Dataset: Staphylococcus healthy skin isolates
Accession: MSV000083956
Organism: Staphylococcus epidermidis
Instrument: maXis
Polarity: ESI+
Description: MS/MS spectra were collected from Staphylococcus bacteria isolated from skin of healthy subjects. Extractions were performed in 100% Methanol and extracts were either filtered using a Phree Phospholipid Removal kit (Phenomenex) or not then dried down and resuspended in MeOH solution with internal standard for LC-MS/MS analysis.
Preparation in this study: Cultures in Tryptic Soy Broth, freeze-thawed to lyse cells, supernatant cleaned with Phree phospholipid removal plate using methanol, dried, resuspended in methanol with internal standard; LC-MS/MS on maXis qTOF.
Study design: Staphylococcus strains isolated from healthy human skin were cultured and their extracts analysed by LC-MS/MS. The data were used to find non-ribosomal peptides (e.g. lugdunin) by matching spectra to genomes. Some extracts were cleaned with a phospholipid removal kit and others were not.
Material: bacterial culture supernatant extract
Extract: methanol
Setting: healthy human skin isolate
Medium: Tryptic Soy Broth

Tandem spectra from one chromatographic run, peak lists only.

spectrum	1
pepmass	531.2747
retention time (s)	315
MZ I
86.0938 27
90.9715 21
104.0527 20
118.0876 23
173.1254 40
187.1165 20
201.1268 22
212.0721 25
219.0811 22
227.1002 26
229.0648 34
229.1525 100
243.1225 29
271.0638 22
275.1647 27
282.1488 22
309.0656 27
310.2248 30
315.0281 22
315.0928 20
342.1549 32
360.1790 25
371.1878 27
422.1465 21
431.0748 21
459.2087 25
470.2919 32
510.3323 31
$$$$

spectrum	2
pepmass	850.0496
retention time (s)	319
MZ I
216.0269 5
216.9546 6
227.9315 5
248.9162 9
257.1291 5
272.8369 6
280.1158 6
280.7527 4
297.9296 6
299.9280 7
302.1211 5
359.9438 5
409.9468 5
437.1895 19
439.1593 5
442.9935 5
480.0078 5
505.1849 7
537.2868 6
583.9748 7
675.9891 10
676.9816 7
789.3980 5
807.8857 10
808.0033 100
809.0095 14
809.9801 6
850.0562 34
$$$$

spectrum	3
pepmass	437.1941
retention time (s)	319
MZ I
119.8936 22
175.1538 53
183.0565 48
192.9139 48
249.1810 76
284.2672 53
299.1321 49
309.1104 59
393.3592 65
393.4771 24
412.2080 37
419.3120 100
421.2637 47
435.3399 30
$$$$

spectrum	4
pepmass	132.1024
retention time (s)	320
MZ I
86.0982 21
87.1001 15
132.1035 100
$$$$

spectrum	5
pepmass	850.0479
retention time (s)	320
MZ I
103.0551 5
147.1110 5
212.9068 9
227.9058 5
276.9738 8
309.9823 5
334.1843 7
348.9707 6
358.9401 5
388.7818 5
428.1762 6
433.9252 5
468.9953 5
471.9646 6
481.2017 6
563.8849 6
563.9783 9
574.0128 5
637.8723 5
655.9832 10
675.9851 14
696.9666 5
807.8079 5
807.8659 11
807.9161 13
808.0084 100
809.0134 15
821.3231 6
$$$$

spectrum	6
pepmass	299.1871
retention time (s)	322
MZ I
142.1350 27
239.2320 18
255.2863 5
257.2456 35
258.2309 22
277.9868 20
299.1879 100
$$$$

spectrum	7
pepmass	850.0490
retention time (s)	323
MZ I
230.9268 8
245.9509 10
247.9941 6
248.9220 9
253.0435 7
255.1378 6
264.1181 6
267.0745 6
308.0870 11
314.1836 10
338.9335 6
340.2118 6
359.9574 6
431.9509 14
463.1284 7
490.2145 7
490.3443 6
523.9515 8
543.9585 7
563.9670 15
635.9200 8
676.0089 8
676.9955 9
678.9880 6
808.0037 100
809.0026 25
828.4392 7
850.0527 28
$$$$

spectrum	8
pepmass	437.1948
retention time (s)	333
MZ I
120.0882 16
147.1150 20
211.8198 6
222.1213 10
275.0208 13
365.0248 8
365.9074 12
392.0463 10
437.1920 100
$$$$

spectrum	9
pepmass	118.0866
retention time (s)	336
MZ I
76.0397 20
118.0878 100
$$$$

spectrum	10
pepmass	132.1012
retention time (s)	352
MZ I
86.0978 42
96.0473 14
132.1051 100
$$$$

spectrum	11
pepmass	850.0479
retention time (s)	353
MZ I
225.9301 8
226.9176 7
232.8984 7
253.9307 8
257.1647 10
257.9555 7
288.9141 13
304.1506 7
319.9316 10
329.1714 8
348.9644 7
431.9799 8
441.0225 9
478.4066 8
543.9621 9
548.9738 7
593.0324 8
675.9175 12
675.9725 21
693.9954 8
696.0012 9
697.0049 11
807.8580 8
807.9998 100
808.9985 12
820.2525 12
844.9199 13
850.0393 55
$$$$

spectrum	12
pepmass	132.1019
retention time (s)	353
MZ I
86.0964 83
132.0990 100
$$$$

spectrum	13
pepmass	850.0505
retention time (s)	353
MZ I
86.0918 10
165.0647 8
166.0320 11
212.9225 8
230.1405 8
230.9295 9
234.1108 7
251.1391 9
265.0192 8
302.1070 9
317.9413 8
359.9492 6
376.6654 11
385.9490 6
415.2500 9
471.9744 10
480.0143 6
520.1438 6
605.3200 9
661.9034 7
695.9764 6
736.5879 7
807.9391 25
808.0001 100
808.9827 18
809.0167 19
810.0085 8
850.0450 39
$$$$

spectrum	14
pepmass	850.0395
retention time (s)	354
MZ I
175.9866 11
230.1121 9
234.9072 8
238.9541 8
245.9264 9
247.9354 10
254.9722 9
260.8379 9
289.9320 8
297.1648 9
299.9144 8
319.9177 9
334.8856 8
359.9590 11
409.9465 9
480.9869 9
523.9803 9
542.7274 10
543.9374 9
546.2466 12
574.0082 10
676.0038 18
676.8104 11
807.8370 13
807.9987 100
808.8532 8
808.9936 17
850.0455 73
$$$$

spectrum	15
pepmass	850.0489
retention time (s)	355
MZ I
142.9498 6
173.9893 7
176.0828 6
197.1295 6
232.9251 6
256.1659 8
257.9857 5
282.1088 7
319.9137 5
328.1772 6
457.9370 7
492.9726 6
543.9604 14
563.9683 11
566.9193 6
583.9472 5
592.0258 6
655.9158 8
675.9159 6
675.9637 13
695.9775 6
702.1121 6
801.0568 8
807.9834 100
808.9988 22
812.4262 6
835.4348 8
850.0372 37
$$$$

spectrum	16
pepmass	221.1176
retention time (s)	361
MZ I
118.9633 16
179.1008 8
221.1205 100
$$$$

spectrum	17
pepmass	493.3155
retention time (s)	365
MZ I
176.9364 7
219.1127 6
259.1971 7
263.1357 6
271.0606 7
280.8030 6
299.0749 6
315.1321 6
317.1642 4
341.1202 12
355.0220 7
359.7629 2
365.2236 4
381.3623 12
457.1148 3
491.2488 8
493.3129 100
$$$$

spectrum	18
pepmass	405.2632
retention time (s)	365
MZ I
181.9040 14
215.9276 54
236.9206 62
292.7926 43
312.8636 54
383.1177 100
403.2423 62
$$$$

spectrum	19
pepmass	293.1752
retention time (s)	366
MZ I
140.0353 8
151.0413 7
161.0932 10
165.0578 12
176.8913 4
177.0996 9
179.1086 12
181.0452 15
191.1492 10
192.0416 9
195.1069 16
201.0993 19
203.0555 14
203.0869 9
209.1035 11
213.1143 3
215.1774 14
219.1016 14
237.1122 81
238.1005 13
238.1265 12
239.7607 8
252.1069 12
259.1735 9
266.1790 8
291.1979 5
291.2739 6
293.1783 100
$$$$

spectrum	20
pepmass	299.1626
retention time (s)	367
MZ I
83.0862 54
137.1308 45
155.0739 38
159.1440 76
175.1147 40
187.0349 17
198.1095 17
232.2281 34
233.0383 39
233.2136 25
241.0099 45
241.1611 31
248.8760 39
257.2491 100
276.2607 41
277.0705 38
283.0966 36
297.1773 67
297.2609 44
$$$$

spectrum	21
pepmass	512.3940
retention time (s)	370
MZ I
102.0906 44
123.1048 11
171.1532 13
212.2004 17
255.2327 93
262.9732 10
272.0948 10
295.1805 9
309.0018 15
310.6605 13
312.2233 16
312.2917 100
313.2663 24
338.3106 19
340.3148 16
371.1510 10
397.0151 11
491.1497 11
510.3319 7
$$$$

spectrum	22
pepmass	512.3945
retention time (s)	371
MZ I
123.1166 26
240.0918 22
255.2310 55
256.2313 12
272.2320 11
312.1589 9
312.2957 28
313.2948 11
314.0399 10
320.1908 13
338.2899 15
342.1342 5
413.0829 15
471.2680 16
509.4527 8
512.3915 100
$$$$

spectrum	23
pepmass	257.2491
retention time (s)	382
MZ I
103.0644 11
118.0259 12
129.0956 11
145.0719 10
156.9467 9
163.1517 12
165.1674 9
167.0648 9
169.1121 12
197.1297 18
214.9841 4
221.2219 12
243.1150 12
244.1626 12
252.9266 12
254.8551 11
255.0685 14
257.2473 100
$$$$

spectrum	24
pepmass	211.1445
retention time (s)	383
MZ I
83.8745 3
113.9697 8
155.1387 6
178.9536 8
183.1490 5
194.1288 6
211.1408 100
$$$$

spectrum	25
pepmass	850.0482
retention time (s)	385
MZ I
201.1267 8
234.9650 7
237.9679 10
245.9334 8
248.9301 10
268.0047 10
320.9160 16
338.9177 7
397.9276 8
408.9893 7
411.9355 7
416.9571 7
417.1371 17
419.1463 11
420.8068 7
435.3191 50
436.3165 8
492.2432 7
544.8264 10
561.9719 7
563.9543 7
633.8626 9
680.0425 7
807.8564 18
807.9333 18
807.9960 100
808.9976 11
850.0387 34
$$$$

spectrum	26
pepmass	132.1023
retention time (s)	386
MZ I
86.0980 100
132.1025 74
$$$$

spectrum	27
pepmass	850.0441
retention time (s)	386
MZ I
201.1210 8
224.0547 8
236.9567 7
239.9550 9
245.9385 13
246.9318 8
248.9215 10
256.9715 9
257.9451 8
285.0512 10
299.9257 7
319.9338 18
324.7646 8
332.9979 7
339.2470 7
340.9351 7
351.9531 9
369.9653 9
431.9543 18
543.9365 9
635.9570 14
655.9860 8
675.9844 11
695.9555 8
808.0004 100
808.9924 23
810.0150 12
850.0374 33
$$$$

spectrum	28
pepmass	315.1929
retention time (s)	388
MZ I
120.0739 5
201.1099 11
218.2464 3
297.2245 9
315.1973 100
$$$$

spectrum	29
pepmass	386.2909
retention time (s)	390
MZ I
84.0448 25
130.0478 100
148.0596 96
149.0583 31
215.1377 16
239.2626 10
252.1755 25
332.2275 12
333.2700 21
340.2929 26
362.0248 6
363.0269 24
368.2555 23
369.2988 15
384.2489 18
$$$$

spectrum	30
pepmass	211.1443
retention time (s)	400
MZ I
100.8904 7
127.0880 11
149.0634 4
167.1247 9
183.1610 8
209.1635 5
211.1408 100
$$$$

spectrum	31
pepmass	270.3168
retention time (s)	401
MZ I
211.1496 100
$$$$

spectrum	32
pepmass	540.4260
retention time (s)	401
MZ I
93.0153 11
123.0935 8
123.1150 16
160.9632 10
169.0669 10
173.0177 6
187.0700 14
188.1146 11
201.1200 23
217.0808 9
228.1454 11
283.2597 15
332.1716 11
340.2731 10
340.3212 49
341.3431 7
355.1478 8
361.1418 10
366.3381 13
371.1982 28
413.2678 5
472.2954 6
483.3639 3
496.2531 4
540.4269 100
$$$$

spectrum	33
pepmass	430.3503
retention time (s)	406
MZ I
77.0393 15
119.0898 16
162.1446 20
182.0384 4
187.1464 6
197.0761 15
197.1323 18
199.0726 19
204.9087 6
205.1169 13
207.2116 14
271.2237 12
283.2387 17
287.1176 13
289.0952 10
301.1148 34
324.1950 13
338.3090 6
341.3046 37
342.3118 20
369.3099 11
369.7464 8
370.3120 7
411.3655 10
412.3372 30
413.3177 16
413.3903 21
430.3481 100
$$$$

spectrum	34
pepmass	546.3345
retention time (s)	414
MZ I
198.0794 4
243.0577 5
260.8377 3
263.0471 49
264.0535 17
319.1095 30
320.0735 4
320.1144 6
375.1718 80
376.1382 6
376.1807 32
393.1831 7
394.1912 4
431.1280 2
431.2299 24
432.1236 3
432.2253 6
449.2689 4
465.0739 3
483.0102 3
483.2927 3
487.2964 100
488.2967 23
488.7935 4
489.3123 4
491.3423 3
513.0987 2
521.8918 3
$$$$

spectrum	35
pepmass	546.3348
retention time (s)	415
MZ I
223.1204 6
263.0000 9
263.0462 35
264.0431 12
265.0467 5
319.1080 26
320.1154 5
354.0356 4
375.1164 6
375.1749 78
375.6532 4
376.1394 5
376.1829 20
377.1888 6
393.1631 6
431.1509 4
431.2371 47
432.2069 4
432.2415 6
432.2881 6
487.2986 100
487.5737 4
488.2825 16
489.2351 4
489.3180 9
505.3079 5
509.2722 6
546.3299 4
$$$$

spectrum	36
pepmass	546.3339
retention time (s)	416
MZ I
184.1256 3
210.0486 4
263.0506 42
300.8239 9
319.0530 7
319.1100 35
320.1104 7
375.0836 4
375.1742 73
376.1392 4
376.1776 4
377.0351 2
377.1092 4
422.2524 5
431.0938 5
431.2295 26
432.2064 4
432.2424 11
487.1155 5
487.1831 3
487.2241 10
487.2961 100
488.2286 10
488.3029 37
489.2480 4
489.3154 7
526.4719 6
546.3353 5
$$$$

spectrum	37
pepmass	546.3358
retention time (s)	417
MZ I
198.0812 5
201.1280 6
258.1747 8
263.0033 6
263.0466 20
275.1589 7
307.1921 5
314.7097 4
319.1025 16
320.1159 8
324.9219 5
334.1693 6
375.1260 13
375.1769 40
376.1767 25
394.1235 5
431.1703 6
431.2240 22
432.2106 6
487.2133 12
487.2982 100
488.2459 7
488.2975 30
489.2384 10
489.2681 5
489.3169 9
505.2851 5
509.2793 6
$$$$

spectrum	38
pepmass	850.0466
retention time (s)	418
MZ I
215.0031 12
244.1481 8
313.2341 10
319.9366 14
333.1443 11
343.2071 9
353.2000 12
399.1183 16
432.9652 13
451.9138 7
471.9627 7
509.2901 8
510.1954 9
527.3884 10
635.3450 7
651.2377 8
651.3253 6
675.9844 21
677.9647 7
695.9827 6
765.1377 7
805.4092 7
807.9907 100
808.8511 8
808.9708 11
809.0187 17
809.9742 8
810.0168 7
$$$$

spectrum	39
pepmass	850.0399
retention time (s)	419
MZ I
227.9600 12
247.9280 15
253.0054 12
299.9006 11
300.9132 16
317.9389 15
319.9299 17
320.9172 12
327.2895 12
338.1766 11
342.9471 16
344.9512 27
351.2683 14
368.1680 16
374.1985 12
480.0487 19
543.9556 19
551.4949 12
552.5153 12
563.9509 18
695.9780 31
776.3643 12
807.9916 100
808.9794 30
810.0029 13
833.4754 11
833.9381 12
850.0435 62
$$$$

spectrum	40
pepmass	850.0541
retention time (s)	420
MZ I
231.0834 6
234.1110 7
245.1052 6
246.9079 7
247.9346 8
273.1266 9
298.9082 9
304.1073 7
348.9873 7
377.0096 9
409.9368 8
411.9522 7
431.9580 6
463.3174 6
488.0312 6
523.2902 6
543.9802 10
566.9593 7
583.9555 7
655.0371 6
675.9153 7
675.9852 24
703.3690 9
807.8300 8
807.9148 6
808.0056 100
809.0031 8
850.0471 26
$$$$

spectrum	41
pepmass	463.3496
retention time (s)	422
MZ I
155.1006 15
195.9200 9
197.0874 17
207.0278 10
227.1736 12
255.1513 10
266.0944 10
271.0705 10
332.9752 11
426.3372 7
428.3564 3
463.3428 100
$$$$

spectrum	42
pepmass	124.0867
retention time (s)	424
MZ I
123.9653 28
124.0656 21
124.0866 100
124.1677 11
$$$$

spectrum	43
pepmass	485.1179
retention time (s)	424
MZ I
133.0999 9
224.0659 8
272.1660 9
301.0538 10
302.2137 6
361.3525 13
375.1142 11
375.1543 16
375.1795 14
395.2787 10
431.2356 27
485.1137 100
$$$$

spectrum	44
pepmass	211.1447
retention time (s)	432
MZ I
98.0667 6
183.1588 11
184.1069 11
211.1467 100
$$$$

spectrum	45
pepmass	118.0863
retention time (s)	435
MZ I
117.1044 7
118.0622 14
118.0875 100
118.1252 9
$$$$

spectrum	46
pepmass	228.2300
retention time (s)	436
MZ I
117.0641 40
156.0777 51
164.9307 100
$$$$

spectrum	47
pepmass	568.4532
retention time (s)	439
MZ I
86.0962 5
117.0931 8
123.1156 3
177.1007 6
228.1332 6
233.0797 8
240.8510 5
255.1526 7
300.1906 3
310.6693 2
311.2887 18
312.2833 5
312.3074 5
318.9079 6
328.3067 5
368.2849 6
368.3568 41
369.3566 13
370.3576 4
375.2865 6
394.3754 5
395.3770 5
472.9824 4
502.2159 9
511.1564 5
565.4991 5
566.0345 2
568.4547 100
$$$$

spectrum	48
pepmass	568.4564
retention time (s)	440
MZ I
89.0595 8
173.1021 4
177.1103 6
256.8241 12
283.2643 6
310.3301 15
311.2958 23
311.9694 6
354.1401 10
362.3364 14
368.3203 17
368.3530 26
369.3544 16
390.7073 6
400.1213 9
400.8626 8
510.0683 16
531.4789 8
568.4570 100
$$$$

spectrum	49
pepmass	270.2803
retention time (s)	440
MZ I
82.0168 11
223.2056 11
228.2367 29
253.1394 11
270.2835 100
$$$$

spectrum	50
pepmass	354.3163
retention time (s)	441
MZ I
77.0080 18
93.0691 17
142.9478 16
220.1638 4
296.2841 13
313.2975 8
331.3085 48
332.3045 7
333.2932 20
335.2927 20
337.1142 12
354.3183 100
$$$$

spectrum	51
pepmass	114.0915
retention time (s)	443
MZ I
114.0943 100
$$$$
